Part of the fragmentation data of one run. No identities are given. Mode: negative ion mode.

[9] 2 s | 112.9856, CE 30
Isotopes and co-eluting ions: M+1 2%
68.9472:100
97.4371:48
97.4429:39
99.9305:27

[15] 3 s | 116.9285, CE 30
51.1349:39
69.2081:48
69.2113:100
75.3314:48
86.5888:44
90.7684:43
93.9313:44
97.4377:49

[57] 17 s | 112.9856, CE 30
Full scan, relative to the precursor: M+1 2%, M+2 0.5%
52.9871:29
68.9473:100
68.9507:32
95.0658:36

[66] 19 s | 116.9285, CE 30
69.2804:97
97.4388:100

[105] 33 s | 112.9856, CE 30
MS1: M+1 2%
75.2058:99
81.0998:100
85.3552:95

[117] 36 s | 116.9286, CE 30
52.1592:80
58.3002:88
67.1665:73
69.8003:64
97.4405:100
103.9782:77
105.0824:81

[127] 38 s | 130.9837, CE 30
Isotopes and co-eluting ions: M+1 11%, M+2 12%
59.7499:62
70.6143:79
102.9886:100
115.7682:75

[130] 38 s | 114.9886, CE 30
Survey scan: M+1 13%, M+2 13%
51.0041:44
59.0560:39
69.4861:54
78.0028:47
94.8179:39
97.4398:100

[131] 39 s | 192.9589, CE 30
54.0238:24
61.9883:100
78.9591:25
110.0878:22
164.9640:86

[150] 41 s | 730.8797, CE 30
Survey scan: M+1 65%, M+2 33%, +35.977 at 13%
130.9836:30
146.9614:6
158.9785:100
159.9792:11
160.9765:6
174.9559:33
272.9588:65
273.9599:14
274.9567:16
288.9363:41
289.9380:3
386.9388:9
387.9405:4
388.9375:6
402.9164:26
500.9182:10
501.9203:6
502.9191:20
503.9229:3
516.8986:13
616.9059:7
730.8743:4

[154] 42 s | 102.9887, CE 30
60.4803:18
72.1758:19
82.3364:22
97.4381:100

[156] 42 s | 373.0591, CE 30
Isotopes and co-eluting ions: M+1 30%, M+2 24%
102.9887:6
114.9884:2
130.9835:59
131.9844:2
144.9992:4
145.0982:4
157.9946:5
158.9785:100
159.9797:4
214.0572:3
231.0836:15
259.0784:29
373.0588:36

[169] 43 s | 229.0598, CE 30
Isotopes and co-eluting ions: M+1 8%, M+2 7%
145.0982:100
146.1021:2
161.0930:3

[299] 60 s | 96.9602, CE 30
78.9591:11
79.9574:4
96.9601:100

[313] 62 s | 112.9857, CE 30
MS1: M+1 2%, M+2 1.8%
50.3001:77
72.3456:100
76.0064:84
90.8242:84
91.2533:99

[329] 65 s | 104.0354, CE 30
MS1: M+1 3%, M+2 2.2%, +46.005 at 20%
60.3197:100
95.4639:90

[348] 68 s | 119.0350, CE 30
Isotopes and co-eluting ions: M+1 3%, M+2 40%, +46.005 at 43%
115.7713:100

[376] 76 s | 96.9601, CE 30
78.9590:30
79.9576:4
96.9600:100

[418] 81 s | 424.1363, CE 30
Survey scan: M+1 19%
110.0247:24
111.0202:3
119.0503:5
128.0360:3
140.0350:4
152.0358:6
163.0405:9
180.0668:55
199.0735:4
200.0565:20
206.9257:3
243.0623:100
262.0396:3
274.0576:2

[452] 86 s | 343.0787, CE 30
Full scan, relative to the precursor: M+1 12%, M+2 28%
71.0139:27
115.0036:100

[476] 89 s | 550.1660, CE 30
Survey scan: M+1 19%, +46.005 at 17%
68.8998:5
68.9031:15
133.0151:6
135.0311:46
150.0420:60
151.0449:4
161.9007:4
165.1335:4
171.2108:4
192.1294:6
202.0373:4
247.7892:4
267.0735:100
282.0844:66
331.3542:4
466.3316:4

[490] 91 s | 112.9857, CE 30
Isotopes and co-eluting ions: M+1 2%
68.8832:70
68.8867:100
77.2142:40
87.2112:48
95.7839:42
97.4398:90
101.5934:47

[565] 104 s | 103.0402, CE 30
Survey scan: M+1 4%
52.1598:100

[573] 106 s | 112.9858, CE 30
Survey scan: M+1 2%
80.4224:100
108.8968:95

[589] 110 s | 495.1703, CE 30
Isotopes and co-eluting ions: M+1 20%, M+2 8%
61.9884:100

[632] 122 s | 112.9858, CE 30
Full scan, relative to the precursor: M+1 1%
57.9591:85
107.9142:100

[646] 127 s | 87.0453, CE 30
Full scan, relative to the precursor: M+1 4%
70.6198:15
87.0450:100

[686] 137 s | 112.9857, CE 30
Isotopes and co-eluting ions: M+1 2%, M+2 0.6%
63.7562:100
67.8682:94
107.2809:90

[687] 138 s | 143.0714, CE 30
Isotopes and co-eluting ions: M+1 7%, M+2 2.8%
51.4052:16
143.0712:100

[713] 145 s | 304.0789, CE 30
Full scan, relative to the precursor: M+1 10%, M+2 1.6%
61.9884:100

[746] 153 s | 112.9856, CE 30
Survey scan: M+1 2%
56.0111:100
82.0075:81
83.9191:87
97.0131:84

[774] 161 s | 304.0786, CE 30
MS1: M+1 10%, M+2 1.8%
61.9884:100

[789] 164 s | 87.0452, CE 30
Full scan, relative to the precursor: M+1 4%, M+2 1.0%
59.0626:13
76.0273:14
87.0449:100

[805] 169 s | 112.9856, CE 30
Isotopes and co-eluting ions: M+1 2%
59.0810:93
62.6476:89
65.9759:96
66.9568:88
85.6648:100

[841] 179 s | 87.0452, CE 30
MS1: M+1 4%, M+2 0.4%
59.3573:8
63.8818:8
70.3786:16
87.0449:100

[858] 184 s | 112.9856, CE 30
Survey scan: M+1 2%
53.7458:73
57.6956:76
62.6882:69
63.3902:79
63.4571:84
72.0737:79
75.1340:100
88.3002:72

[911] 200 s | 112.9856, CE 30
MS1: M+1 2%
54.0337:73
55.4837:77
79.4975:80
88.1768:86
93.9187:85
94.9050:99
95.2187:100
97.4392:92
105.6264:90
110.7010:89

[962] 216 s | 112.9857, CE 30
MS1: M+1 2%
57.2524:88
63.8630:69
69.4154:75
79.5771:78
90.8407:92
97.4401:100

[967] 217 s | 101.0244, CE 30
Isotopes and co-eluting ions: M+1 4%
53.8350:18
68.2269:100
81.8584:19
84.8891:17
97.4373:49
97.4431:19

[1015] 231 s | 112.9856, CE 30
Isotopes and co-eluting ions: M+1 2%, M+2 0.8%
51.9687:98
52.0689:83
52.9989:80
53.0755:91
53.9859:86
54.9215:82
57.9619:87
65.0702:85
66.0291:75
70.0973:82
77.9517:78
82.0669:87
85.9577:76
89.0962:100
90.9205:81
92.8768:93
107.1283:93
108.9205:81

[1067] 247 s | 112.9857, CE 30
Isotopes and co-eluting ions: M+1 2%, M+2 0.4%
62.9394:99
65.0627:88
70.9357:79
81.2598:100
84.4974:87

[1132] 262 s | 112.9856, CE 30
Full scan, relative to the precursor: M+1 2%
53.0992:11
54.9806:11
60.5017:13
67.8548:100
85.4925:13
97.4363:34
97.4425:23

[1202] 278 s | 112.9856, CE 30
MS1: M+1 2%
52.2643:78
73.6617:100
89.6258:100
92.5220:76

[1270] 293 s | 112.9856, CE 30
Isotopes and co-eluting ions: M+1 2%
65.5297:96
75.5212:100

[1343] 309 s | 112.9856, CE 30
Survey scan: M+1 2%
51.0795:90
52.9933:94
56.4330:76
57.1311:88
57.9437:100
60.1317:89
72.8439:89
74.6399:80

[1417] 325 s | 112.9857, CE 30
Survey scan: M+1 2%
57.9632:100
67.1682:80
78.7657:84

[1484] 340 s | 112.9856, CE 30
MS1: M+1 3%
50.9065:74
54.0444:100
57.9873:69
66.0902:78
69.0284:67
80.0850:70
82.0958:80
83.9401:94
92.9214:90
93.0245:79
96.9163:95
96.9698:93
103.9499:80
104.8931:75
108.0490:77

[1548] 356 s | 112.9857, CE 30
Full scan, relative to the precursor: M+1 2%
55.7346:43
69.3421:57
69.3454:100
71.4561:43
97.4366:73
97.4422:55
110.2804:48

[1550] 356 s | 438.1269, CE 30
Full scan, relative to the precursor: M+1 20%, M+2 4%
61.9883:100
211.1097:2

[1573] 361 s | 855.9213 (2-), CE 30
145.0608:4
166.0621:10
184.0725:5
229.1288:4
244.1298:4
324.1204:14
325.1219:4
369.1515:9
424.1832:11
622.2673:3
648.7866:4
663.7935:10
664.2875:8
678.7940:11
679.2979:12
679.8013:3
701.3118:3
833.8777:9
834.3822:9
855.9221:100
903.4581:3
933.4597:5

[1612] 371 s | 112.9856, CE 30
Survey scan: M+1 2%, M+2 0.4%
54.9258:88
58.9332:87
60.3977:100
70.5959:94
73.2111:85
101.6105:83

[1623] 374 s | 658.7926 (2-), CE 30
101.0242:10
113.0243:10
119.0347:8
136.2839:4
136.2930:5
143.0347:6
161.0464:7
608.3846:4
635.7897:30
636.2899:16
770.4551:28
771.4544:4
932.5366:15
933.5416:5
1063.0747:4
1064.5806:15
1065.5620:4
1094.5616:22
1095.5610:8
1226.5809:100
1227.5839:50
1228.5782:12

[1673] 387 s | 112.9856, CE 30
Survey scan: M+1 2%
54.7851:94
56.6966:100
100.7607:99

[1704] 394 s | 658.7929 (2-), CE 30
97.4422:7
101.0242:14
113.0244:14
119.0351:9
125.0246:5
143.0349:5
608.3779:4
612.7855:5
635.7892:55
636.2910:17
636.7925:6
770.4579:34
771.4577:8
932.5414:15
933.5336:5
1064.5742:18
1065.5632:5
1094.5598:27
1095.5756:10
1226.5822:100
1227.5872:38
1228.5692:7

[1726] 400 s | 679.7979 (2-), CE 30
97.4416:8
101.0244:11
113.0243:16
119.0350:6
143.0350:7
161.0459:6
229.0992:8
273.1243:22
317.1136:19
335.1249:62
336.1268:9
590.3690:28
656.7963:7
752.4490:11
770.4543:9
974.5393:12
1106.5570:13
1107.5499:7
1136.5729:11
1268.5911:100
1269.5964:46
1270.5974:10

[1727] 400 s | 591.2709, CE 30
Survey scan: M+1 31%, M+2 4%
114.0557:2
148.0440:5
153.1035:5
168.1031:6
195.1143:2
197.0933:17
201.1063:14
245.0964:51
246.1009:2
314.1916:3
429.2173:6
453.2168:4
471.1710:2
471.2282:100
472.2328:12
501.2377:4
591.2710:81

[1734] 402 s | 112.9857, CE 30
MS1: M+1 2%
53.9596:77
62.2666:80
67.1162:75
67.6245:75
72.0795:78
92.0973:78
97.4379:100

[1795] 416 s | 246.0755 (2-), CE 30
51.6121:2
53.6081:2
55.9393:2
63.6876:2
67.1644:2
68.9243:4
69.0545:2
75.0087:3
96.9599:68
97.4399:3
107.4900:2
112.7119:2
116.0505:3
157.5263:2
159.0911:2
203.0828:31
246.0748:100
249.3574:2
252.6282:2
395.1892:12
396.1923:3

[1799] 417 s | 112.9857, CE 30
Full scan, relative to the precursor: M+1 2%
54.7781:100
59.9913:92
65.7010:92
66.1767:98
100.5148:88

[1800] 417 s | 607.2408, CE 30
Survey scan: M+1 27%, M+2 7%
55.9397:11
61.9883:34
103.9878:10
268.2034:13
330.9025:11
379.2709:17
544.2432:100
545.2457:17

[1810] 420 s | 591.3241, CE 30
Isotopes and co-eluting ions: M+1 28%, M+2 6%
55.9949:99
58.9492:99
76.0406:100
215.0372:93

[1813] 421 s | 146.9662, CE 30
61.9884:100
79.8862:4
87.9254:11
102.9487:27
105.9053:5
119.0505:8
119.8587:4

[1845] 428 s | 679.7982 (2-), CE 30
97.0295:4
101.0243:9
113.0246:17
140.9511:3
140.9610:6
143.0350:6
161.0458:7
179.0569:5
575.9392:3
590.3694:17
656.7963:10
657.3007:6
752.4441:7
932.5472:3
974.5232:14
975.5328:4
1106.5608:15
1107.5483:4
1136.5693:11
1268.5922:100
1269.5955:41
1270.6100:12

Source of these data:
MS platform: Thermo Scientific Q Exactive Plus
